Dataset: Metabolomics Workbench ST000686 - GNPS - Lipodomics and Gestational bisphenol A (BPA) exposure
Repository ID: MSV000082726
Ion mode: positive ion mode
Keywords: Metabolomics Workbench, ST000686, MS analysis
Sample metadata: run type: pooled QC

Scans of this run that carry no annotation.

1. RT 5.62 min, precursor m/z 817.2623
peak_mz = { 799.6064, 817.2624, 184.0716, 219.1724, 800.5153, 59.0612, 652.4562, 693.5381, 528.4755, 220.1767, 744.4622, 814.6049, 711.5307, 221.1763, 582.3463, 564.3408, 526.2943, 787.5559, 185.0756, 758.4615, 758.5336, 743.5646 };
y = { 100, 67, 43, 18, 12, 9, 8, 7, 6, 5, 5, 5, 4, 4, 4, 4, 4, 3, 3, 3, 3, 3 };

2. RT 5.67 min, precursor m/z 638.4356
peak_mz = { 638.4364, 621.3129, 88.1118, 509.1869, 565.2473, 453.1242, 279.1153, 271.2061, 335.1765, 223.0493 };
y = { 100, 69, 37, 17, 14, 6, 4, 3, 3, 3 };

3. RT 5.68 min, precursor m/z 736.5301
peak_mz = { 736.5396, 184.0729, 677.4591, 734.1741, 498.3176 };
y = { 100, 26, 5, 2, 1 };

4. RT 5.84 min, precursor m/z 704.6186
peak_mz = { 184.0734, 185.0762, 686.5690, 124.9996 };
y = { 100, 27, 5, 3 };

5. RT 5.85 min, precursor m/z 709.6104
peak_mz = { 650.5109, 526.5187, 184.0730, 496.5043, 502.4994, 185.0762, 520.5081 };
y = { 100, 52, 19, 5, 5, 4, 4 };

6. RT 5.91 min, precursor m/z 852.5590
peak_mz = { 852.5529, 834.6033, 184.0728, 793.4788, 669.4868 };
y = { 100, 71, 23, 13, 13 };

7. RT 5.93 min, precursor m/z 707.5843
peak_mz = { 707.5902, 184.0738, 186.0776, 185.0766, 187.0807, 125.0004, 703.5729, 502.5087 };
y = { 100, 40, 15, 13, 5, 3, 1, 1 };

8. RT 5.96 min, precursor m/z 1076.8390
peak_mz = { 725.5573, 1076.8424, 726.5623, 666.4852, 542.4911 };
y = { 100, 43, 20, 14, 4 };

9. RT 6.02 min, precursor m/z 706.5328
peak_mz = { 184.0730, 185.0761, 186.0775, 187.0799 };
y = { 100, 31, 26, 4 };

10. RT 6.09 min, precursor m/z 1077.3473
peak_mz = { 725.5579, 1077.3457, 726.5640, 666.4816, 727.5671, 667.4900, 542.4926 };
y = { 100, 86, 55, 23, 11, 7, 4 };

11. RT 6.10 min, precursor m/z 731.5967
peak_mz = { 731.6002, 184.0736, 185.0766, 542.4929, 186.0770, 666.4866, 713.5923 };
y = { 100, 37, 10, 4, 4, 2, 1 };

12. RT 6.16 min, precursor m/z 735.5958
peak_mz = { 735.5978, 676.5242, 552.5334, 184.0732, 386.2773, 385.2729, 528.5146, 185.0767, 186.0777, 706.0213, 628.2767, 350.2448, 546.5195, 522.5244, 706.5264, 520.5063, 610.2628 };
y = { 100, 18, 10, 5, 2, 1, 1, 1, 1, 1, 1, 1, 1, 1, 1, 1, 1 };

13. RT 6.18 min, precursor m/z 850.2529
peak_mz = { 850.2532, 355.0702, 371.1016, 445.1206, 429.0888, 815.2144, 341.0178, 281.0507, 503.1076, 223.0628, 297.0824, 519.1393, 266.9984, 577.1270, 359.0277, 299.0612, 415.0369, 221.0836 };
y = { 100, 58, 45, 28, 23, 22, 14, 13, 8, 6, 6, 5, 5, 4, 3, 3, 3, 2 };

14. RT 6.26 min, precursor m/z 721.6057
peak_mz = { 721.5997, 184.0724, 185.0760, 186.0771, 187.0797 };
y = { 100, 60, 20, 14, 4 };

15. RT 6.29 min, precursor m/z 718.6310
peak_mz = { 184.0727, 185.0754, 700.5848, 124.9996, 716.2803 };
y = { 100, 38, 8, 5, 3 };

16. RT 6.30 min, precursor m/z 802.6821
peak_mz = { 802.6796, 184.0728, 86.0968, 784.5809, 731.6050, 198.0871, 743.4634, 619.4700, 219.1737, 579.5272, 800.1047, 772.5515, 773.0535, 220.1760, 479.3355, 674.4267, 71.0740, 743.4943, 773.5165, 773.0063, 749.4800, 527.3328 };
y = { 100, 12, 7, 6, 5, 4, 3, 3, 3, 2, 1, 1, 1, 1, 1, 1, 1, 1, 1, 1, 1, 1 };

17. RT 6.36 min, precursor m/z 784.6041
peak_mz = { 184.0738, 185.0767, 186.0782, 782.0532, 125.0001 };
y = { 100, 42, 17, 6, 3 };

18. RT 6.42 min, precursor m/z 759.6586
peak_mz = { 184.0728, 185.0749, 757.1309, 124.9999, 86.0973, 497.3448, 184.9582 };
y = { 100, 39, 11, 8, 4, 3, 3 };

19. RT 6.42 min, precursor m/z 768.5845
peak_mz = { 768.5909, 579.5361, 184.0730, 751.5508 };
y = { 100, 60, 26, 5 };

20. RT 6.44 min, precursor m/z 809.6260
peak_mz = { 184.0733, 185.0760, 806.9867, 124.9998 };
y = { 100, 37, 9, 5 };

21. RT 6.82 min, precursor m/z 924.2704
peak_mz = { 924.2741, 355.0698, 371.1012, 429.0893, 445.1212, 889.2341, 341.0170, 281.0515, 503.1102, 782.5762, 297.0836, 359.0292, 415.0353, 837.6207, 223.0616, 519.1332, 593.1676, 266.9979, 184.0741, 463.1331, 766.5694, 299.0627 };
y = { 100, 30, 25, 20, 17, 15, 7, 5, 3, 3, 3, 2, 2, 2, 2, 1, 1, 1, 1, 1, 1, 1 };

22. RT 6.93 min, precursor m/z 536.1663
peak_mz = { 536.1670, 281.0511, 503.1081, 415.0375, 519.1394, 299.0620, 326.9667, 147.0650, 341.0190, 221.0840, 149.0448, 223.0631, 265.0196 };
y = { 100, 93, 35, 27, 26, 17, 14, 12, 11, 7, 5, 4, 3 };

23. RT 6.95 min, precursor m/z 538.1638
peak_mz = { 538.1644, 283.0488, 505.1065, 281.0508, 521.1390, 417.0349, 282.0511, 520.5087, 301.0619, 328.9640, 299.0621, 147.0656, 343.0137, 264.2670, 300.0618, 221.0834, 326.9661, 223.0796, 416.0383, 341.0186, 415.0363, 149.0448 };
y = { 100, 42, 34, 33, 32, 20, 17, 11, 9, 8, 7, 7, 7, 7, 4, 4, 4, 3, 3, 3, 3, 3 };

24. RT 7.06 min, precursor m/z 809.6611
peak_mz = { 184.0732, 750.5154, 626.5222, 604.5403, 625.5185, 146.9813, 749.5131, 806.9901, 185.0760, 786.6039 };
y = { 100, 79, 63, 15, 10, 9, 8, 5, 4, 3 };

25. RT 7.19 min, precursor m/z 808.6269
peak_mz = { 749.5127, 625.5187, 184.0726, 603.5363, 146.9810, 805.9833 };
y = { 100, 76, 20, 19, 11, 5 };

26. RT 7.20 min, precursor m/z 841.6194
peak_mz = { 782.5200, 184.0723, 625.5193, 658.5262, 185.0743, 808.5862, 186.0769, 781.5137, 603.5340, 749.5142, 785.5828, 146.9810, 781.6243, 506.3536, 187.0801, 836.6085, 653.5601, 782.5673, 809.5953 };
y = { 100, 78, 33, 30, 28, 21, 17, 17, 14, 13, 9, 8, 6, 6, 5, 5, 5, 5, 4 };

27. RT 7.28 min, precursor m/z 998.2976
peak_mz = { 998.2917, 371.1006, 355.0687, 429.0884, 445.1205, 963.2537, 503.1055, 341.0182, 281.0501, 519.1394, 266.9973, 651.1479, 221.0824, 297.0834, 299.0594, 223.0633, 593.1578, 577.1303, 359.0269, 295.1023, 760.5634, 636.5675 };
y = { 100, 25, 21, 17, 14, 11, 9, 6, 6, 4, 2, 2, 1, 1, 1, 1, 1, 1, 1, 1, 1, 1 };

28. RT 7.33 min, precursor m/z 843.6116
peak_mz = { 843.6100, 784.5338, 785.5894, 184.0734, 660.5491, 726.5165, 813.6188, 802.2690, 185.0763, 783.6307, 638.5570, 783.5272, 660.6058, 813.6554, 463.3343, 602.5173 };
y = { 100, 16, 11, 7, 3, 2, 2, 1, 1, 1, 1, 1, 1, 1, 1, 1 };

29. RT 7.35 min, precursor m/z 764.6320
peak_mz = { 184.0736, 185.0764, 186.0778, 762.1482 };
y = { 100, 35, 14, 4 };

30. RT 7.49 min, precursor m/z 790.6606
peak_mz = { 184.0734, 185.0763, 186.0778, 788.0822, 124.9997 };
y = { 100, 38, 16, 6, 3 };
